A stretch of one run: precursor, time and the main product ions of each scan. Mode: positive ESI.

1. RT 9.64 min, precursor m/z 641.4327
```text
107.970|53%
123.114|43%
158.967|43%
175.949|35%
216.918|40%
226.949|61%
249.154|37%
262.248|37%
300.966|37%
323.926|37%
325.034|38%
424.331|37%
492.318|34%
500.480|56%
506.318|35%
509.232|35%
518.496|100%
519.490|40%
520.510|34%
543.412|39%
571.430|54%
595.482|37%
```

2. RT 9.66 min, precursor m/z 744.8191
```text
158.962|36%
200.950|15%
243.945|16%
320.954|16%
336.927|30%
362.936|31%
369.203|21%
403.985|17%
404.329|15%
404.918|15%
406.939|18%
430.917|16%
432.922|16%
469.922|17%
472.904|100%
540.896|50%
582.884|19%
607.406|19%
608.876|38%
610.884|15%
678.466|15%
702.453|17%
```

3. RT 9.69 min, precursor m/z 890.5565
```text
158.969|9%
208.001|8%
228.139|9%
265.965|9%
268.939|7%
336.924|13%
362.928|7%
434.896|7%
466.532|11%
467.559|8%
609.335|8%
615.595|7%
642.422|7%
695.486|8%
756.556|7%
822.604|100%
823.616|34%
823.756|7%
824.624|24%
825.611|11%
887.525|9%
888.474|8%
```

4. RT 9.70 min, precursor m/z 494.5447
```text
90.981|46%
107.966|38%
135.061|41%
158.962|51%
179.104|50%
187.026|40%
200.947|57%
226.949|100%
230.055|30%
233.114|56%
270.318|53%
335.177|57%
335.224|40%
374.152|44%
413.238|37%
434.385|27%
455.342|36%
490.973|37%
491.303|69%
491.551|34%
492.360|47%
492.555|31%
```

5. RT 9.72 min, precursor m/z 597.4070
```text
150.136|53%
158.962|62%
192.923|61%
200.954|59%
226.950|100%
239.961|52%
243.948|53%
280.888|56%
337.089|49%
352.902|49%
375.216|64%
405.287|52%
424.320|42%
427.915|52%
445.317|56%
479.314|42%
482.814|42%
486.367|49%
506.337|45%
532.405|47%
577.373|45%
595.377|55%
```

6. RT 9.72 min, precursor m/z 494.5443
```text
158.960|57%
182.963|59%
190.057|46%
219.213|61%
224.117|73%
225.075|57%
226.954|48%
230.937|60%
237.109|54%
242.291|47%
271.177|48%
336.804|45%
345.183|46%
407.204|40%
440.296|46%
441.203|44%
451.335|41%
453.324|59%
455.320|47%
491.287|39%
492.388|48%
492.557|100%
```

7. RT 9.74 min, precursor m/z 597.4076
```text
90.983|38%
123.939|66%
150.125|52%
164.921|42%
200.960|43%
211.098|41%
213.103|45%
216.935|38%
226.824|48%
226.948|89%
232.910|58%
238.959|100%
241.127|40%
294.206|47%
301.049|40%
311.290|45%
326.065|51%
362.939|44%
457.323|37%
529.354|46%
539.591|37%
565.459|37%
```

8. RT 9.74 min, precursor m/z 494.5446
```text
98.109|35%
158.961|100%
184.081|47%
217.038|24%
239.086|29%
242.300|40%
270.314|67%
291.804|31%
346.870|40%
352.916|26%
353.152|44%
358.170|28%
375.304|32%
380.352|25%
391.325|37%
429.331|41%
439.293|34%
448.326|31%
452.374|43%
489.029|24%
491.599|25%
492.495|27%
```

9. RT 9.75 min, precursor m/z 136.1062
```text
91.052|5%
92.068|7%
93.075|5%
94.062|5%
95.087|5%
102.046|6%
103.054|4%
106.065|30%
118.062|6%
119.074|5%
120.081|26%
121.088|100%
122.092|16%
133.091|5%
134.097|18%
```

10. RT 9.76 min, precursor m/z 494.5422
```text
97.027|100%
119.089|74%
134.943|63%
158.961|86%
181.155|95%
185.127|60%
201.115|45%
226.215|49%
229.104|62%
242.291|69%
243.177|82%
252.874|72%
270.321|74%
309.130|54%
329.155|54%
332.220|74%
363.795|51%
435.264|68%
439.284|57%
439.901|68%
441.221|55%
492.548|83%
```

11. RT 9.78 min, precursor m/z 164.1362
```text
77.076|6%
106.066|6%
107.075|6%
119.085|10%
120.081|23%
123.099|5%
131.074|6%
133.077|6%
134.096|60%
135.104|100%
136.106|15%
138.090|9%
148.112|27%
149.086|10%
149.118|21%
162.134|8%
```

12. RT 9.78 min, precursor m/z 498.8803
```text
90.976|6%
124.050|5%
158.963|100%
159.967|14%
184.079|6%
209.107|5%
209.148|6%
226.949|49%
227.946|5%
229.081|7%
231.127|5%
250.888|7%
254.056|6%
281.100|6%
301.940|5%
368.893|6%
391.317|5%
413.229|5%
440.733|5%
462.355|6%
495.584|7%
497.268|5%
```

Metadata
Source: Acropora yongei
Instrument: maXis
Study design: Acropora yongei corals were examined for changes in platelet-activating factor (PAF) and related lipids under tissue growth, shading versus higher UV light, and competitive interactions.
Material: coral tissue extract
Method: C18 UPLC, positive ESI, maXis Q-TOF
Extract: 70% methanol
Project: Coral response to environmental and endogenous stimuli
